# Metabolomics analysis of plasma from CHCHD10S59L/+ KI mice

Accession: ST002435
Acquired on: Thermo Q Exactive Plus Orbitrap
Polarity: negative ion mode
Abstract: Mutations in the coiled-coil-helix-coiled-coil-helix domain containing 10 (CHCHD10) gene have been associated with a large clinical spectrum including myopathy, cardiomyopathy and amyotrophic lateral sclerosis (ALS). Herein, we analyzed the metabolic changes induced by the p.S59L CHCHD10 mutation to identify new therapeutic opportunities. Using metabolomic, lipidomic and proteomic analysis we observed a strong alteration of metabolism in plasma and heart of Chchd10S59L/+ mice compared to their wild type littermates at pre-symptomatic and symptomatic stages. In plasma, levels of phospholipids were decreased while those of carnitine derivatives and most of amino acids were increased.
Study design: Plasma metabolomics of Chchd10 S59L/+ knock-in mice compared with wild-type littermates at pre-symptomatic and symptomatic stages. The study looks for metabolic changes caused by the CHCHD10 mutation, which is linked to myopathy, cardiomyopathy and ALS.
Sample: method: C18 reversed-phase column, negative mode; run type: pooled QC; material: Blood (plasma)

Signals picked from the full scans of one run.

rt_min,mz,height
1.43,642.093,1.8e5
1.43,674.041,3.9e5
1.43,344.164,2.2e5
1.43,660.103,1.7e5
1.43,291.213,6.2e5
1.43,145.050,2.8e5
1.43,135.970,1.8e5
1.44,129.018,9.2e5
1.44,639.150,6.4e5
1.44,351.057,4.0e5
1.44,659.072,2.5e5
1.44,93.381,1.7e5
1.44,85.028,4.2e5
1.44,412.965,1.8e5
1.45,184.954,8.3e5
1.45,691.059,5.8e5
1.45,406.993,2.0e5
1.45,346.966,1.6e5
1.45,680.003,1.6e5
1.45,290.946,7.5e5
1.45,101.023,6.4e5
1.45,447.959,6.3e5
1.45,290.955,4.0e5
1.45,333.004,2.9e5
1.45,58.302,2.3e5
1.45,478.017,2.1e5
1.45,314.070,2.0e5
1.45,194.027,1.8e5
1.45,226.976,1.8e5
1.46,662.100,3.5e5
1.46,68.994,9.8e5
1.46,216.070,4.4e5
1.46,113.023,3.5e5
1.47,96.968,1.0e6
1.47,692.006,2.7e5
1.47,343.827,1.8e5
1.47,225.061,1.9e5
1.47,173.056,1.9e5
1.48,247.057,1.9e5
1.48,88.039,1.9e5
1.48,329.040,7.8e5
1.48,347.060,4.7e5
1.48,118.926,4.1e5
1.48,505.093,2.9e5
1.48,291.212,2.4e5
1.48,415.964,1.7e5
1.48,145.036,2.3e5
1.49,647.086,7.5e5
1.49,78.958,2.6e5
1.49,379.972,1.9e5
1.49,315.885,1.6e5
1.49,345.964,6.8e5
1.49,289.937,3.8e5
1.49,329.030,3.3e5
1.49,78.971,2.1e5
1.49,444.923,1.6e5
1.50,157.900,7.8e5
1.50,714.009,2.2e5
1.50,279.908,1.9e5
1.52,175.072,6.2e5
1.52,357.996,4.6e5
1.52,331.995,2.9e5
1.52,231.062,2.5e5
1.52,114.933,7.2e5
1.52,649.085,5.6e5
1.52,458.109,5.3e5
1.52,168.013,1.6e5
1.53,351.998,8.7e5
1.53,411.983,2.3e5
1.53,401.954,1.7e5
1.53,443.921,6.0e5
1.53,116.034,5.4e5
1.53,193.839,5.1e5
1.53,157.061,3.5e5
1.53,699.998,3.3e5
1.53,244.940,3.2e5
1.53,195.836,2.0e5
1.53,497.920,1.7e5
1.54,348.007,2.2e5
1.54,698.000,5.4e5
1.54,265.944,1.6e5
1.55,310.097,3.3e5
1.55,68.994,8.2e5
1.55,234.081,4.6e5
1.55,374.979,1.8e5
1.56,130.086,3.9e5
1.56,199.072,2.4e5
1.57,174.828,4.2e5
1.57,200.949,2.2e5
1.57,288.120,2.1e5
1.58,191.842,4.4e5
1.58,101.023,1.1e6
1.58,216.853,2.2e5
1.58,133.050,2.1e5
1.58,255.060,1.7e5
1.59,71.012,4.7e5
1.59,118.926,4.0e5
1.59,351.016,2.0e5
1.60,229.046,7.8e5
1.60,460.923,7.6e5
